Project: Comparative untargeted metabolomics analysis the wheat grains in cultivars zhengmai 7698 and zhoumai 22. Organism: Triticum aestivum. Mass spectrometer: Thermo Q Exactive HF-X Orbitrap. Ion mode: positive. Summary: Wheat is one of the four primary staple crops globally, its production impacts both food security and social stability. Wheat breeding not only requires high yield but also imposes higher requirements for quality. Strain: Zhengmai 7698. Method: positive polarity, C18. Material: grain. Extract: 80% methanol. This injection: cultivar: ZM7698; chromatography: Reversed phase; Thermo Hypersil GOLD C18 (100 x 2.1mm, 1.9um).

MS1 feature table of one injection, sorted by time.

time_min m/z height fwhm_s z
5.08 242.0999 1.3e8 5 1
5.13 293.1609 9.8e7 6 1
5.13 405.2109 4.7e7 6 1
5.14 539.3226 3.6e8 5 1
5.16 531.1688 6.4e7 5 1
5.17 528.1330 3.9e7 5 1
5.17 323.1716 2.7e7 5 1
5.21 277.1660 5.9e7 4 1
5.21 130.0652 3.8e7 3 -
5.23 337.1869 9.2e7 5 1
5.23 307.1764 8.4e7 5 1
5.23 441.1003 4.7e7 6 1
5.23 151.0390 3.3e7 6 1
5.24 188.0705 3.1e9 4 1
5.24 205.0972 1.4e9 4 1
5.24 146.0599 3.9e8 4 1
5.24 144.0807 3.1e8 4 1
5.24 118.0653 3.1e8 5 1
5.24 159.0917 1.6e8 4 1
5.24 170.0601 1.2e8 4 1
5.24 132.0808 1.1e8 5 1
5.24 227.0791 1.0e8 5 1
5.24 117.0575 7.2e7 4 1
5.24 143.0730 7.0e7 4 1
5.24 115.0545 5.5e7 5 1
5.24 130.0652 4.8e7 4 1
5.24 142.0652 4.4e7 4 1
5.24 160.0757 3.4e7 5 1
5.25 351.2026 2.7e7 5 1
5.27 515.1737 4.0e7 5 1
5.28 347.1314 5.1e7 5 1
5.29 335.1714 3.6e7 5 1
5.31 305.1609 6.0e7 4 1
5.33 565.1554 1.7e8 5 1
5.33 587.1374 1.1e8 5 1
5.38 455.1163 4.4e7 5 1
5.38 144.0809 4.1e7 6 -
5.41 373.1108 4.7e7 5 1
5.42 347.1315 9.8e7 4 1
5.42 381.1523 2.6e7 5 1
5.43 409.1835 1.2e8 7 1
5.46 317.1209 1.5e8 5 1
5.47 390.1161 5.9e7 4 1
5.48 138.0550 7.6e7 5 1
5.49 395.0952 4.8e7 5 1
5.50 375.1264 1.1e8 5 1
5.52 409.1108 5.5e7 5 1
5.52 153.0547 4.3e7 2 -
5.54 153.0547 8.2e7 3 1
5.58 177.0548 4.2e7 5 1
5.60 207.0655 5.8e7 15 1
5.60 277.1049 4.9e7 5 1
5.61 415.2667 1.4e8 7 1
5.62 247.1307 3.8e7 8 1
5.63 307.1154 4.6e7 4 1
5.65 423.1626 2.7e7 5 1
5.66 413.2510 6.1e7 30 1
5.66 208.1310 4.2e7 4 1
5.68 331.1364 4.5e7 5 1
5.70 183.0629 1.0e8 4 1
5.71 219.0993 5.6e7 5 1
5.71 169.1199 3.7e7 4 1
5.71 559.3091 2.9e7 11 1
5.72 197.1175 3.9e7 5 1
5.73 263.1255 3.3e7 5 1
5.82 261.1098 5.4e7 5 1
5.84 211.0942 8.3e7 4 1
5.87 197.0785 8.2e7 4 1
5.87 173.0856 7.6e7 5 1
5.87 167.1042 6.6e7 4 1
5.87 199.1305 3.5e7 5 1
5.87 227.1254 2.8e7 4 1
5.87 417.2831 2.7e7 8 1
5.91 397.2559 1.2e8 23 1
5.91 217.0472 8.2e7 4 1
5.91 163.0389 4.2e7 4 1
5.92 411.2353 3.1e7 28 1
5.92 631.3297 2.9e7 7 1
5.93 399.2713 2.4e8 7 1
5.93 185.1148 1.3e8 4 1
5.96 545.3296 5.0e7 7 1
5.98 543.3138 6.3e7 11 1
6.04 236.1621 3.8e7 4 1
6.04 615.3348 2.7e7 6 1
6.09 529.3348 3.5e7 5 1
6.09 363.1776 3.3e7 5 1
6.13 379.2453 3.9e7 34 1
6.13 268.1883 2.6e7 4 1
6.16 395.2403 6.4e7 24 -
6.16 149.0122 6.3e7 44 -
6.16 203.1043 3.9e7 4 1
6.20 401.2874 3.2e7 12 1
6.21 241.1410 4.0e7 4 1
6.22 227.1253 1.3e8 4 1
6.22 351.2140 4.6e7 12 1
6.27 383.2763 2.7e8 6 1
6.29 381.2605 3.1e8 8 1
6.29 527.3189 3.9e7 18 1
6.29 355.2453 3.7e7 5 1
6.32 245.0783 8.3e7 4 1
6.32 525.3030 4.9e7 10 1
6.33 149.0121 7.4e7 10 -
6.34 245.1147 5.3e7 4 1
6.34 282.2037 4.9e7 3 1
6.34 267.0966 2.8e7 4 1
6.35 353.2294 5.8e7 7 1
6.35 241.1773 3.5e7 3 1
6.37 379.2951 4.5e7 5 1
6.38 331.1876 4.7e7 6 1
6.39 398.2406 1.2e9 5 1
6.39 376.2589 4.5e8 5 1
6.39 773.4926 5.5e7 3 1
6.39 393.2855 4.0e7 5 1
6.40 409.1613 3.1e9 6 1
6.40 387.1795 5.2e8 6 1
6.40 795.3339 1.9e8 5 1
6.40 135.0803 1.3e8 4 1
6.40 471.1322 4.6e7 5 1
6.40 784.4131 3.8e7 3 1
6.40 105.0701 3.4e7 4 1
6.40 121.0649 2.8e7 5 1
6.40 404.2063 8.2e7 6 1
6.42 425.1354 2.0e8 8 1
6.45 149.0120 8.3e7 8 -
6.47 158.1539 3.3e7 4 1
6.48 264.1932 7.7e7 4 1
6.50 263.0560 9.6e7 13 -
6.54 379.2952 5.7e7 4 1
6.55 149.0120 9.4e7 6 -
6.55 401.2772 4.6e7 5 1
6.60 149.0120 1.0e8 6 -
6.60 333.1668 6.8e7 4 1
6.62 362.3259 8.5e7 4 1
6.62 183.0804 3.3e7 4 1
6.63 274.2736 1.2e9 5 1
6.63 318.2997 3.5e8 5 1
6.63 259.0938 1.7e8 4 1
6.63 296.2557 1.1e8 5 1
6.63 333.2032 8.3e7 5 1
6.63 340.2818 6.3e7 3 1
6.63 163.0388 4.5e7 4 1
6.63 256.2633 2.6e7 5 1
6.67 335.2190 3.7e7 5 1
6.67 277.0716 3.6e7 24 -
6.68 331.1876 5.4e7 5 1
6.70 149.0959 5.3e7 2 -
6.71 230.2477 6.9e7 4 1
6.72 437.1924 2.8e9 5 1
6.72 415.2106 5.4e8 5 1
6.72 499.1631 4.4e7 5 1
6.73 288.2891 3.0e8 4 1
6.73 851.3963 1.6e8 4 1
6.73 119.0856 1.1e8 5 1
6.73 149.0959 9.0e7 4 1
6.73 432.2376 6.6e7 5 1
6.75 453.1666 2.2e8 7 1
6.77 287.1614 3.1e7 4 1
6.83 149.0120 1.2e8 14 -
6.85 195.1017 4.8e7 4 1
6.85 167.0703 3.1e7 4 1
6.88 239.1616 1.6e8 4 1
6.89 288.2893 2.8e8 4 1
6.89 411.2714 5.6e7 4 1
6.90 337.2344 1.9e8 4 1
6.90 359.2167 2.7e7 4 1
6.94 251.1251 6.5e8 4 1
6.94 304.2844 4.3e7 4 1
6.94 229.1435 2.9e7 4 1
6.95 172.1695 1.3e8 4 1
6.96 194.1516 4.3e7 4 1
7.01 381.2608 4.4e7 5 1
7.05 292.2244 3.5e7 5 1
7.06 337.0744 1.9e8 5 1
7.07 149.0120 1.2e8 17 -
7.11 515.2624 1.2e8 5 1
7.16 316.3208 3.2e7 5 1
7.17 335.2190 4.4e7 7 1
7.19 337.2346 7.9e7 5 1
7.23 294.2405 2.9e7 5 1
7.25 235.1691 5.7e7 4 1
7.26 316.2245 6.5e7 17 1
7.30 316.3206 1.2e8 5 1
7.30 249.1848 2.8e7 4 1
7.34 267.1564 1.4e8 4 1
7.34 316.2844 7.1e7 4 1
7.34 334.2349 6.4e7 9 1
7.34 338.2662 5.6e7 5 1
7.34 186.1852 4.4e7 4 1
7.34 267.1928 3.0e7 4 1
7.46 301.1406 5.7e8 9 1
7.47 267.1929 2.8e7 4 1
7.49 316.3207 8.7e7 4 1
7.50 300.2895 4.6e7 12 1
7.50 393.2608 4.2e7 5 1
7.50 322.2714 4.1e7 5 1
7.53 280.2633 3.4e7 7 1
7.53 320.2555 2.9e8 6 1
7.53 149.0232 4.5e7 5 1
7.53 163.0389 4.1e7 9 1
7.54 317.2085 6.5e7 6 1
7.55 281.1722 3.3e7 8 1
7.58 149.0120 1.3e8 29 -
7.62 318.2997 3.7e8 4 1
7.62 340.2817 2.3e8 4 1
7.63 293.2085 4.2e7 7 1
7.65 116.9860 7.1e7 73 1
7.66 278.2477 4.4e7 8 1
7.67 318.2399 7.2e8 9 1
7.67 336.2505 8.4e7 7 1
7.67 296.2582 4.7e7 9 1
7.70 411.0932 1.9e8 5 1
7.74 149.0120 1.2e8 5 -
7.74 738.5481 2.9e7 46 1
7.75 320.2556 2.1e8 7 -
7.77 200.2008 2.7e8 5 1
7.77 222.1827 1.4e8 5 1
7.79 317.2083 1.2e8 5 1
7.79 149.0120 1.2e8 6 -
7.81 330.3364 4.6e7 4 1
7.88 319.2240 1.8e8 5 1
7.88 279.2317 5.6e7 5 1
7.88 341.2061 3.6e7 5 1
7.90 324.2871 1.4e8 4 1
7.90 302.3050 1.2e8 4 1
7.90 284.2946 3.8e7 4 1
7.91 295.2245 3.7e7 5 1
7.92 286.3102 3.1e7 5 1
7.94 311.1260 6.5e7 5 1
7.95 425.2138 2.5e8 4 1
7.98 597.4120 1.2e8 21 1
7.98 309.2033 8.6e7 5 1
7.99 149.0120 1.2e8 11 -
7.99 242.2841 4.4e7 4 1
8.00 293.2085 4.6e7 5 1
8.03 297.2035 5.9e7 4 1
8.05 149.0120 1.2e8 4 -
8.07 116.9860 7.0e7 14 -
8.11 248.1984 5.2e7 5 1
8.11 226.2165 2.9e7 6 1
8.11 405.2608 2.8e7 5 1
8.15 295.2242 8.4e7 5 1
8.18 377.3410 8.1e7 19 1
8.19 320.2555 2.5e8 7 1
8.19 699.3556 4.4e7 5 1
8.19 395.2765 4.3e7 5 1
8.27 298.2140 4.7e7 7 1
8.28 149.0120 1.2e8 22 -
8.28 346.2714 2.6e7 6 1
8.31 321.2396 2.8e8 5 1
8.31 319.2241 9.5e7 8 1
8.31 343.2218 6.1e7 5 1
8.33 348.2871 3.5e7 11 1
8.43 540.3058 2.8e7 5 1
8.44 485.1122 1.3e8 5 1
8.44 116.9860 6.2e7 34 -
8.46 358.3677 5.3e7 4 1
8.50 701.3712 2.5e8 5 1
8.50 274.2138 2.3e8 11 1
8.51 537.3029 8.0e7 5 1
8.51 252.2320 6.4e7 10 1
8.56 314.3414 4.5e7 4 1
8.63 490.2898 3.5e7 5 1
8.63 425.1088 3.0e7 10 1
8.64 270.3152 1.1e8 4 1
8.66 540.3053 2.1e8 5 1
8.66 518.3235 1.5e8 5 1
8.67 701.3705 9.1e8 5 1
8.67 359.1715 5.0e7 5 2
8.67 937.5843 4.0e7 25 -
8.69 228.2319 7.5e8 4 1
8.69 250.2136 5.1e8 4 1
8.72 286.3101 3.9e7 5 1
8.74 262.2139 5.3e7 5 1
8.74 240.2320 3.6e7 5 1
8.75 149.0119 9.8e7 7 -
8.75 500.2741 7.0e7 5 1
8.75 478.2923 4.0e7 5 1
8.75 337.2732 2.9e7 7 1
8.76 627.3341 4.8e7 6 1
8.78 807.5687 1.6e8 47 1
8.78 874.5522 4.6e7 47 -
8.80 321.2396 3.5e7 5 1
8.82 539.3182 2.7e8 5 1
8.83 806.5644 3.5e8 47 -
8.86 278.2474 1.6e8 8 1
8.86 261.2210 3.8e7 9 1
8.87 300.2292 6.2e8 8 1
8.93 325.2343 5.2e8 5 1
8.93 338.1997 6.9e7 9 1
8.94 276.2293 1.9e9 9 1
8.94 254.2473 1.2e9 9 1
8.94 237.2211 5.1e7 5 1
8.94 529.4698 3.2e7 4 1
8.94 219.2106 3.0e7 8 1
8.95 375.2500 1.2e8 5 1
8.95 610.3084 3.5e7 6 1
8.95 277.2142 3.2e7 5 1
8.95 279.6468 2.9e7 6 2
8.96 542.3208 4.9e8 6 1
8.96 500.2740 3.8e8 5 1
8.96 520.3390 3.7e8 5 1
8.96 478.2921 2.8e8 5 1
8.96 522.2561 7.8e7 6 1
8.96 457.2320 3.1e7 5 1
8.96 184.0732 2.7e7 8 -
8.98 629.4015 3.6e7 6 1
8.99 337.2731 4.1e7 7 1
9.01 539.3180 9.9e8 5 1
9.01 263.2367 3.4e7 5 1
9.01 278.1454 2.7e7 5 2
9.02 677.3707 1.3e8 5 1
9.09 410.7613 4.2e7 24 2
9.10 805.5535 3.9e8 26 -
9.10 149.0120 8.8e7 12 -
9.11 504.3055 4.2e7 5 1
9.11 226.9514 3.0e7 123 -
9.12 116.9860 5.1e7 18 -
9.12 482.3235 3.0e7 6 1
9.13 872.5375 9.3e7 23 1
9.14 804.5500 7.8e8 26 -
9.15 346.2712 2.2e8 5 1
9.16 242.2476 1.5e8 4 1
9.16 264.2296 7.4e7 3 1
9.16 324.2894 7.4e7 5 1
9.17 279.6468 1.1e8 6 2
9.17 1323.8827 4.0e7 4 1
9.18 542.3206 2.8e9 6 1
9.18 610.3085 1.6e8 6 1
9.18 1061.6530 8.6e7 4 1
9.18 550.3035 2.9e7 5 2
9.19 520.3389 2.4e9 6 1
9.19 483.2477 1.8e8 6 1
9.19 1039.6710 9.3e7 5 1
9.19 604.2916 4.5e7 7 1
9.19 539.8146 3.6e7 5 1
9.20 1301.9011 9.6e7 7 1
9.20 419.2746 2.8e7 6 1
9.21 559.1307 3.4e7 5 1
9.23 703.3866 2.7e7 5 1
9.26 116.9860 2.7e7 5 -
9.28 581.5012 1.2e8 13 1
9.28 302.2066 3.8e7 8 -
9.28 302.2888 3.4e7 5 1
9.30 377.2659 1.5e8 4 1
9.30 799.5321 4.1e7 28 -
9.31 476.2745 7.1e7 5 1
9.31 454.2925 6.5e7 5 1
9.33 299.2369 5.8e7 11 2
9.33 175.1482 2.9e7 12 1
9.33 245.2263 3.5e8 12 1
9.33 561.5259 5.3e7 9 1
9.33 156.1383 3.7e7 13 1
9.33 210.1852 3.1e7 12 -
9.34 142.1226 3.2e7 8 -
9.35 559.5191 6.3e8 9 1
9.35 496.3393 1.7e8 6 1
9.35 518.3215 1.5e8 6 1
9.35 515.3189 5.6e7 4 1
9.35 531.2691 4.5e7 6 1
9.35 438.8647 4.3e7 10 2
9.35 575.5029 4.0e7 22 -
9.35 224.2009 3.7e7 13 1
9.35 109.1014 2.9e7 3 -
9.35 643.4715 2.7e7 11 -
9.36 302.2450 1.2e10 13 1
9.36 280.2632 5.1e9 13 1
9.36 364.2156 2.0e8 14 1
9.36 370.2327 5.3e7 15 1
9.36 212.2010 2.8e7 12 1
9.37 263.2366 1.2e9 12 1
9.37 198.1853 7.5e7 12 1
9.37 184.1696 6.3e7 12 1
9.37 170.1539 4.7e7 12 1
9.37 553.2511 3.1e7 7 1
9.37 578.4926 2.8e7 8 2
9.37 142.1226 3.1e7 4 1
9.38 716.5217 7.4e7 22 1
9.39 302.2186 5.0e7 3 -
9.39 339.2500 2.9e7 4 1
9.40 268.2633 1.0e8 8 1
9.40 290.2452 9.2e7 10 1
9.42 585.4121 3.1e7 14 -
9.43 116.9861 3.6e7 5 -
9.44 738.5037 5.2e7 29 1
9.47 377.2655 2.3e9 5 1
9.47 782.5683 9.6e8 54 1
9.47 337.2733 6.7e7 7 1
9.47 355.2839 5.6e7 5 1
9.47 439.2364 3.6e7 6 1
9.48 323.1955 1.2e8 5 1
9.50 785.5869 1.8e8 83 -
9.53 784.5823 4.2e8 72 -
9.53 760.5840 6.5e7 94 -
9.53 116.9860 4.2e7 10 -
9.53 502.2899 2.7e7 5 1
9.55 544.3370 8.0e7 5 1
9.56 522.3551 7.0e7 5 1
9.56 541.3343 4.2e7 4 1
9.56 796.5458 2.7e7 8 -
9.57 774.5638 3.8e7 14 1
